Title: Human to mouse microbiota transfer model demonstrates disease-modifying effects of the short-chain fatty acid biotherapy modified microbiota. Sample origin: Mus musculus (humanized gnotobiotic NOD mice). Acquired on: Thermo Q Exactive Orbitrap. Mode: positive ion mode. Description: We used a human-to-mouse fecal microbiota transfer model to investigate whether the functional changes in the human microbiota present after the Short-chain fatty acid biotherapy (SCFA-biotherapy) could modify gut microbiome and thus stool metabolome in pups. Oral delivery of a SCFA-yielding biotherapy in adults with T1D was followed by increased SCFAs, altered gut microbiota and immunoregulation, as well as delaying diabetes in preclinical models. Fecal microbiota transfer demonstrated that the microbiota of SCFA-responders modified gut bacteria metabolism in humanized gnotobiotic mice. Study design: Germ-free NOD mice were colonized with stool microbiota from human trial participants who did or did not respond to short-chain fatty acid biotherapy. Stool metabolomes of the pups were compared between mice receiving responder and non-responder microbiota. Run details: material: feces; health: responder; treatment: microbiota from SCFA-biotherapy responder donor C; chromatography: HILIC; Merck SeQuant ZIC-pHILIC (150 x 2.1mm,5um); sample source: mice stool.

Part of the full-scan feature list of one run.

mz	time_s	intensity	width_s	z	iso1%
422.3099	248	4.6e6	35	-	-
333.2641	248	4.2e6	36	1	19
441.2025	248	3.6e6	40	-	-
341.2690	248	2.6e6	45	-	-
247.1546	248	1.6e6	35	-	-
335.2221	248	1.6e6	70	-	-
396.2135	248	1.3e6	82	-	-
410.2554	248	1.3e6	33	-	-
532.3151	248	1.2e6	33	-	-
233.1322	248	1.2e6	20	-	-
323.2585	249	2.1e6	67	-	-
564.3602	249	1.7e6	21	-	-
284.2953	249	1.5e6	55	-	-
289.2938	249	1.4e6	43	-	-
508.3710	249	1.1e6	61	-	-
374.2300	250	2.0e6	17	-	-
481.3134	250	1.4e6	42	-	-
438.2985	250	1.3e6	28	-	-
476.2753	250	1.3e6	44	-	-
267.1595	250	1.2e6	23	-	-
492.2975	250	1.1e6	11	-	-
573.2966	251	1.9e6	58	-	-
534.2998	251	1.5e6	28	-	-
422.2663	251	1.1e6	7	-	-
414.2601	251	1.1e6	28	-	-
482.3611	252	5.3e6	44	-	-
478.2559	252	3.5e6	36	-	-
893.5635	252	1.9e6	31	-	-
304.2852	252	1.6e6	26	-	-
480.3455	252	1.5e6	44	-	-
476.3077	253	1.9e6	22	-	-
282.2796	253	1.5e6	65	-	-
407.2801	253	1.2e6	33	-	-
452.2757	254	1.8e6	42	-	-
423.3174	254	1.3e6	18	-	-
828.5153	254	1.2e6	32	-	-
489.3577	254	1.2e6	42	-	-
244.1913	255	4.0e6	33	-	-
439.3575	255	2.4e6	38	-	-
505.2672	255	1.9e6	38	-	-
498.3464	255	1.4e6	42	-	-
209.1544	255	1.1e6	69	-	-
226.1807	256	2.2e6	33	-	-
359.2225	256	1.9e6	59	-	-
487.3426	256	1.4e6	37	-	-
554.2981	256	1.2e6	28	-	-
411.3302	257	4.4e6	34	-	-
343.2847	257	1.5e6	42	-	-
531.3132	258	3.5e6	42	-	-
567.3196	258	1.9e6	33	-	-
195.1387	258	1.6e6	67	-	-
841.4820	258	1.3e6	31	-	-
440.3603	258	1.2e6	18	-	-
519.3329	258	1.1e6	8	-	-
279.1728	259	3.1e6	32	-	-
357.2809	259	2.3e6	29	-	-
392.2182	259	2.2e6	53	-	-
313.1768	259	1.6e6	52	-	-
330.2386	259	1.3e6	23	-	-
432.2811	260	2.1e6	16	-	-
555.3121	260	1.7e6	27	-	-
483.3649	260	1.4e6	34	-	-
360.2140	261	2.5e6	24	-	-
458.3726	261	2.4e6	34	-	-
480.2786	261	2.2e6	32	-	-
351.2167	261	1.6e6	67	-	-
309.1816	261	1.2e6	27	-	-
388.2537	261	1.1e6	12	-	-
368.2439	261	1.1e6	26	-	-
553.2957	262	2.8e6	29	-	-
442.3773	262	2.8e6	60	-	-
969.5852	262	1.5e6	29	1	67
879.5489	262	1.5e6	30	-	-
475.3789	262	1.2e6	17	-	-
414.3221	262	1.1e6	40	-	-
955.5701	263	2.5e6	26	-	-
307.2638	263	1.9e6	63	-	-
359.2796	263	1.8e6	48	-	-
832.5711	263	1.5e6	31	-	-
624.4489	263	1.1e6	32	-	-
492.2356	264	2.6e6	41	-	-
375.2736	266	2.4e6	42	-	-
355.2484	266	1.9e6	54	-	-
528.3091	266	1.2e6	24	-	-
303.1707	267	4.5e6	38	1	21
357.2633	267	1.6e6	57	-	-
347.2623	267	1.4e6	40	-	-
494.3237	267	1.4e6	44	-	-
479.2592	267	1.2e6	32	-	-
459.3821	267	1.2e6	53	-	-
305.1872	268	3.1e6	25	-	-
491.3740	268	1.7e6	32	-	-
395.2433	268	1.6e6	55	-	-
498.2885	269	3.8e6	33	-	-
377.2316	269	1.8e6	39	-	-
504.3694	269	1.5e6	52	-	-
371.2427	269	1.4e6	39	-	-
428.2658	270	5.2e6	39	-	-
456.3327	270	4.5e6	22	-	-
376.1874	270	1.4e6	55	-	-
